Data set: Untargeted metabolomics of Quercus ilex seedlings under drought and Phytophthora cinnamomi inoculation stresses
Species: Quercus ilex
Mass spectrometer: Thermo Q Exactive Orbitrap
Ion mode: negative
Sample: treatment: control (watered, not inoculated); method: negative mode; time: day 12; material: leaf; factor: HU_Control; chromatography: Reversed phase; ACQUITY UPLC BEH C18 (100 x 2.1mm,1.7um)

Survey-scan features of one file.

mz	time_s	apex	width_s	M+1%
513.2699	497	1.0e6	7	31
112.9815	498	3.4e6	8	-
399.2359	498	1.6e6	3	23
445.2438	498	1.4e6	4	25
481.1711	498	1.2e6	3	26
553.3589	499	3.9e6	3	27
895.1700	499	1.4e6	3	49
693.3846	499	1.9e6	3	44
621.3465	499	1.1e6	3	29
329.2329	500	6.1e6	3	18
112.4193	500	1.1e6	8	-
761.3727	500	8.9e5	3	53
397.2202	500	8.4e5	3	21
781.3465	500	1.6e6	3	58
685.3716	500	1.1e6	3	29
747.3717	500	1.0e6	3	44
112.9821	500	3.5e6	3	-
327.2172	501	1.7e6	3	21
89.0243	501	1.3e6	7	-
405.2853	502	4.2e6	3	22
473.2726	502	1.3e6	3	34
102.9566	502	1.2e6	2	-
110.9757	502	4.9e6	8	-
112.9816	502	3.7e6	11	-
78.9589	502	2.1e6	2	-
102.9567	503	1.4e6	5	-
113.5558	503	1.1e6	8	-
114.9896	503	2.1e6	20	-
443.2282	504	1.0e6	3	24
483.2443	504	1.8e6	3	21
89.0243	504	1.3e6	2	-
110.9757	504	4.5e6	2	-
216.9281	505	1.0e6	136	-
112.4191	505	9.9e5	11	-
89.0243	505	1.4e6	2	-
113.0242	505	1.0e6	3	-
227.1650	506	2.7e6	3	17
553.3589	506	2.6e6	4	29
239.1287	507	1.5e6	3	14
599.3072	507	8.9e5	3	37
89.0243	507	1.2e6	3	-
113.0249	507	1.1e6	2	-
445.2439	508	1.7e6	3	24
102.9566	508	1.2e6	2	-
110.9757	508	5.0e6	5	-
112.9816	508	3.4e6	10	-
113.5558	509	9.8e5	5	-
289.0715	509	1.2e6	1	-
259.0432	509	9.1e5	1	-
387.1140	509	9.0e5	1	-
112.9821	509	3.3e6	6	-
287.2225	510	3.2e6	3	18
389.2904	511	1.6e6	7	26
89.0243	511	1.3e6	5	-
114.9896	512	2.2e6	27	-
78.9589	512	1.9e6	1	-
255.1058	512	1.2e6	3	15
551.3430	512	5.7e6	3	31
619.3307	512	1.6e6	3	31
443.2282	513	8.3e5	3	24
110.9757	513	5.0e6	1	-
78.9589	514	2.1e6	4	-
112.9814	514	3.8e6	7	-
357.2642	515	2.8e6	3	-
937.1801	515	2.4e6	3	49
891.1747	515	1.7e6	3	51
89.0243	515	1.4e6	16	-
293.1756	516	4.8e6	3	21
102.9567	516	1.4e6	3	-
112.4189	516	1.2e6	3	-
112.4202	518	1.2e6	2	-
113.5547	518	1.1e6	1	-
695.4004	518	3.1e6	3	41
117.9285	518	2.7e6	168	-
763.3878	518	1.4e6	3	46
113.5560	518	1.2e6	1	-
151.0398	518	1.0e6	86	-
102.9567	519	1.3e6	3	-
110.9757	519	5.2e6	5	-
357.2642	520	1.3e6	3	21
459.2936	520	9.7e5	4	25
513.2697	521	2.2e6	3	28
112.9815	521	3.6e6	8	-
102.9567	521	1.3e6	2	-
113.0250	521	8.9e5	2	-
280.8979	521	8.5e5	128	-
78.9589	523	2.0e6	8	-
891.1749	524	1.2e6	3	48
937.1803	524	3.7e6	3	53
549.3274	524	1.8e6	3	26
112.4192	524	1.1e6	5	-
113.5556	524	1.1e6	3	-
845.1689	524	8.8e5	3	48
110.9757	525	5.1e6	3	-
577.2859	525	3.4e6	3	35
113.5566	526	8.7e5	8	-
243.1598	526	9.8e5	3	14
194.0820	527	1.7e6	3	13
110.9757	528	5.1e6	2	-
112.9819	528	3.6e6	8	-
78.9589	528	2.1e6	2	-
545.2962	528	1.8e6	3	32
575.2702	528	1.2e6	3	26
587.2490	528	1.2e6	3	35
102.9567	529	1.3e6	2	-
389.2904	530	6.2e6	4	24
78.9589	530	2.0e6	2	-
695.4004	531	1.6e6	3	39
391.3063	531	2.7e6	4	24
113.0242	531	1.1e6	3	-
99.9256	531	9.2e5	43	-
110.9757	532	5.8e6	5	-
112.9816	532	3.6e6	7	-
317.1423	532	1.8e6	3	16
78.9589	532	2.0e6	2	-
89.0243	532	1.2e6	5	-
456.2187	532	1.5e6	3	24
112.4191	533	1.2e6	4	-
445.2438	534	2.3e6	3	24
78.9589	534	2.2e6	7	-
114.9339	534	1.1e6	204	-
99.9256	534	9.7e5	22	-
839.4425	534	1.9e6	3	46
102.9567	535	1.4e6	6	-
412.9660	536	1.8e6	3	10
395.2433	536	8.5e5	3	33
113.5551	536	9.9e5	4	-
110.9757	536	5.7e6	3	-
112.4194	536	9.7e5	3	-
389.2904	537	4.8e6	4	25
335.2223	537	2.8e6	3	24
112.9818	537	3.5e6	8	-
909.4458	537	6.7e6	3	44
977.4330	537	1.2e6	3	46
89.0243	537	1.2e6	3	-
535.3480	537	9.2e5	3	44
893.4297	537	1.1e6	3	39
113.5564	537	9.4e5	2	-
927.4041	537	8.9e5	3	65
331.2484	538	8.6e5	3	23
102.9566	540	1.3e6	4	-
89.0243	540	1.2e6	3	-
110.9757	540	5.6e6	3	-
335.2224	541	1.4e6	3	30
839.4427	541	1.1e6	2	47
102.9566	541	1.2e6	2	-
977.4330	542	1.2e6	3	58
89.0243	542	1.1e6	4	-
250.9643	542	1.0e6	21	-
893.4300	542	1.0e6	3	45
112.4195	542	9.5e5	3	-
113.5567	542	9.3e5	3	-
927.4042	542	8.7e5	3	54
909.4458	543	7.1e6	3	48
112.9896	543	3.6e6	244	-
269.1214	543	3.1e6	3	16
561.2915	543	2.7e6	7	34
627.2628	544	1.2e6	3	35
113.5552	544	1.2e6	1	-
112.4201	544	1.2e6	1	-
559.2753	544	4.8e6	9	33
102.9566	544	1.3e6	3	-
78.9589	544	2.1e6	3	-
535.3480	544	1.6e6	4	31
112.9815	545	3.8e6	5	-
113.5557	545	1.1e6	2	-
110.9757	545	5.6e6	4	-
78.9589	545	1.9e6	1	-
102.9566	545	1.4e6	2	-
313.2381	545	9.2e5	2	26
394.2957	546	6.7e6	3	26
89.0243	546	1.2e6	5	-
679.4053	546	1.9e6	3	41
747.3945	546	1.3e6	3	45
695.4003	546	5.3e6	3	44
112.4188	546	1.1e6	4	-
763.3878	547	1.2e6	3	51
575.3066	547	2.6e6	3	30
493.2440	547	9.3e5	3	27
113.0249	547	8.4e5	1	-
112.9815	548	3.3e6	4	-
309.2068	548	2.6e6	4	19
349.2146	549	4.7e6	3	21
78.9589	550	2.0e6	5	-
112.9817	550	3.5e6	5	-
184.9157	550	1.1e6	124	-
112.4209	550	1.0e6	1	-
110.9757	550	5.9e6	6	-
695.4002	551	5.1e6	3	43
763.3877	552	1.7e6	3	49
113.5557	552	1.1e6	2	-
112.4190	552	1.0e6	3	-
112.9817	553	3.9e6	6	-
112.9816	553	3.4e6	4	-
239.0671	553	1.5e6	3	12
825.4634	553	1.1e6	3	51
269.1309	553	4.3e6	3	15
575.3066	553	4.1e6	3	28
643.2941	554	9.4e5	3	32
78.9589	555	2.0e6	6	-
233.1544	555	2.4e6	3	20
89.0243	555	1.1e6	4	-
114.9895	555	2.3e6	2	-
144.9232	556	4.0e6	15	-
102.9567	556	1.8e6	6	-
561.2911	556	3.0e6	3	29
113.5556	556	1.2e6	3	-
89.0243	557	1.2e6	3	-
98.9390	557	1.1e6	59	-
341.2692	557	2.7e6	6	25
110.9757	558	5.9e6	5	-
559.2752	558	2.3e6	3	30
102.9567	558	1.4e6	3	-
102.9566	559	1.3e6	2	-
112.4197	559	1.2e6	5	-
99.9256	559	1.0e6	14	15
110.9757	560	6.1e6	3	-
387.2860	560	1.2e6	3	22
89.0243	560	1.0e6	3	-
112.9813	561	3.6e6	4	-
283.1370	561	2.0e6	3	17
78.9589	561	2.0e6	7	-
98.9390	561	1.0e6	7	-
102.9567	562	1.4e6	2	-
533.3477	562	2.6e6	3	32
487.3423	562	2.4e6	3	30
113.5555	562	1.1e6	7	-
555.3295	562	1.2e6	3	-
102.9566	563	1.6e6	2	-
413.2541	563	1.0e6	3	23
78.9589	563	2.0e6	2	-
89.0243	564	1.1e6	4	-
825.4636	564	2.1e6	3	46
112.4198	564	8.3e5	1	-
112.4204	565	1.1e6	2	-
110.9757	566	6.0e6	4	-
102.9318	566	1.0e6	8	-
112.9816	567	3.8e6	12	-
144.9232	567	3.6e6	18	-
110.9757	568	6.1e6	4	-
413.2541	568	2.2e6	2	25
277.1442	568	1.4e6	2	14
113.5555	568	1.1e6	3	-
78.9589	569	2.0e6	2	-
78.9591	570	1.8e6	3	-
99.9256	570	9.7e5	2	-
113.5562	570	1.2e6	5	-
112.9817	570	4.1e6	7	-
89.0243	571	1.1e6	1	-
102.9567	571	1.6e6	8	-
110.9757	572	6.2e6	2	-
102.9566	573	1.5e6	3	-
113.5548	573	9.3e5	1	-
112.4203	573	9.1e5	1	-
297.1525	573	6.7e6	3	-
113.5560	575	1.3e6	5	-
112.4188	575	1.1e6	3	-
112.9815	575	3.7e6	7	-
102.9567	576	1.7e6	3	-
313.2381	576	1.3e6	2	23
221.1544	576	2.2e6	2	13
113.5543	576	1.1e6	3	-
110.9757	577	6.4e6	4	-
422.3271	578	1.2e6	3	24
110.9757	578	6.1e6	1	-
113.5562	579	1.0e6	3	-
102.9567	579	1.5e6	5	-
291.1964	579	1.1e6	3	19
112.9817	579	3.9e6	4	-
112.4196	579	1.2e6	6	-
110.9757	580	6.0e6	1	-
113.5551	580	1.2e6	3	-
98.9390	580	1.0e6	9	-
110.9757	581	6.3e6	2	-
497.1745	582	9.9e5	3	25
429.1865	582	3.2e6	3	26
89.0243	582	1.1e6	2	-
391.1887	582	8.9e5	2	21
112.9817	583	3.6e6	5	-
78.9589	583	2.0e6	1	-
89.0243	584	1.1e6	3	-
102.9567	585	1.5e6	3	-
365.1398	585	1.1e6	5	28
144.9232	586	3.5e6	29	-
113.5556	586	1.3e6	5	-
112.4195	586	1.2e6	7	-
112.9816	586	3.6e6	6	-
89.0243	586	1.1e6	4	-
250.1446	587	8.2e6	2	14
669.3487	587	2.5e6	4	37
99.9256	587	1.2e6	18	-
110.9757	587	6.6e6	6	-
102.9567	587	1.6e6	3	-
102.9318	587	1.1e6	16	-
113.0242	589	8.8e5	6	-
112.9817	589	3.6e6	5	-
102.9567	590	1.5e6	6	-
78.9589	591	2.1e6	5	-
110.9757	591	6.5e6	3	-
241.0719	591	1.1e6	27	-
265.1475	591	9.6e5	15	15
112.4205	591	8.3e5	1	-
89.0243	592	1.1e6	5	-
112.9816	592	3.8e6	6	-
112.9919	593	9.7e5	46	-
112.9818	594	3.9e6	8	-
98.9390	594	1.0e6	3	-
295.2274	595	4.0e6	3	19
113.5554	595	1.2e6	3	-
112.4195	595	1.2e6	4	-
113.0242	595	8.5e5	3	-
98.9390	596	1.1e6	5	-
198.9314	596	8.6e5	175	-
112.9817	596	3.8e6	7	-
89.0243	596	9.2e5	2	-
102.9567	597	1.5e6	2	-
112.4203	597	1.0e6	2	-
78.9589	597	1.9e6	10	-
99.9256	598	1.1e6	18	-
110.9757	598	6.5e6	3	-
89.0243	598	1.0e6	3	-
669.3486	598	1.5e6	3	35
102.9567	598	1.4e6	4	-
333.1349	599	3.8e6	2	12
401.1222	599	1.2e6	2	-
212.9106	599	2.0e6	59	-
166.9935	600	6.2e6	4	3
249.9635	600	5.0e6	23	-
857.3395	600	3.0e6	2	37
773.3363	600	1.6e6	2	40
293.0488	600	1.2e6	4	12
89.0243	600	1.1e6	6	-
711.3357	600	1.0e6	2	42
80.1544	600	9.8e5	2	-
113.0251	600	8.5e5	2	-
110.9757	600	6.6e6	3	-
154.9735	600	4.0e6	4	-
298.1559	600	1.3e6	5	-
152.9779	600	1.0e6	5	-
311.2224	601	1.4e6	2	21
297.1525	602	6.9e6	5	-
102.9567	602	1.3e6	1	-
112.4194	602	1.2e6	6	-
112.9819	603	3.9e6	5	-
110.9757	603	6.4e6	3	-
78.9589	603	1.9e6	2	-
379.1555	603	1.9e6	4	23
113.5568	603	9.5e5	2	-
112.9818	604	3.7e6	4	-
112.9816	604	3.7e6	4	-
419.3011	604	9.0e5	2	21
562.3144	605	7.7e6	2	31
110.9757	605	6.2e6	1	-
630.3020	605	1.4e6	2	33
613.2800	605	1.2e6	2	60
113.5555	605	1.2e6	9	-
789.3521	605	7.1e6	2	38
857.3395	605	2.1e6	3	39
197.9630	605	1.3e6	81	-
773.3361	605	1.2e6	2	38
474.2622	606	3.1e6	2	27
365.2303	606	1.4e6	2	26
471.3474	607	5.0e6	2	28
112.9814	607	3.5e6	6	-
517.3527	607	2.1e6	2	35
539.3348	607	2.0e6	2	36
607.3224	607	1.2e6	2	29
110.9757	607	6.6e6	3	-
266.9187	607	2.3e6	147	-
112.4196	607	1.3e6	7	-
113.5555	607	1.3e6	2	-
89.0243	607	1.1e6	7	-
113.0242	607	8.5e5	2	-
128.9495	608	9.5e5	161	-
102.9566	609	1.2e6	1	-
110.9757	609	6.4e6	2	-
611.2831	609	2.5e6	2	28
549.2830	609	2.0e6	2	30
695.2864	610	3.2e6	2	30
645.2577	610	2.0e6	2	50
562.3144	611	8.3e6	2	32
630.3022	611	1.4e6	3	36
102.9567	611	1.3e6	2	-
113.5554	612	1.2e6	5	-
112.4194	612	1.2e6	7	-
474.2622	612	3.7e6	2	26
110.9757	613	6.6e6	3	-
113.0241	613	8.5e5	3	-
997.5160	613	1.2e6	4	68
99.9256	613	1.1e6	5	-
98.9390	613	1.1e6	15	-
102.9566	613	1.2e6	2	-
112.9815	614	3.8e6	7	-
577.2681	614	5.1e6	2	27
723.3801	614	6.1e6	2	39
593.2725	614	2.4e6	2	33
791.3674	614	1.6e6	2	42
277.1839	614	8.7e5	5	-
695.2865	615	2.5e6	2	37
645.2571	615	2.3e6	2	35
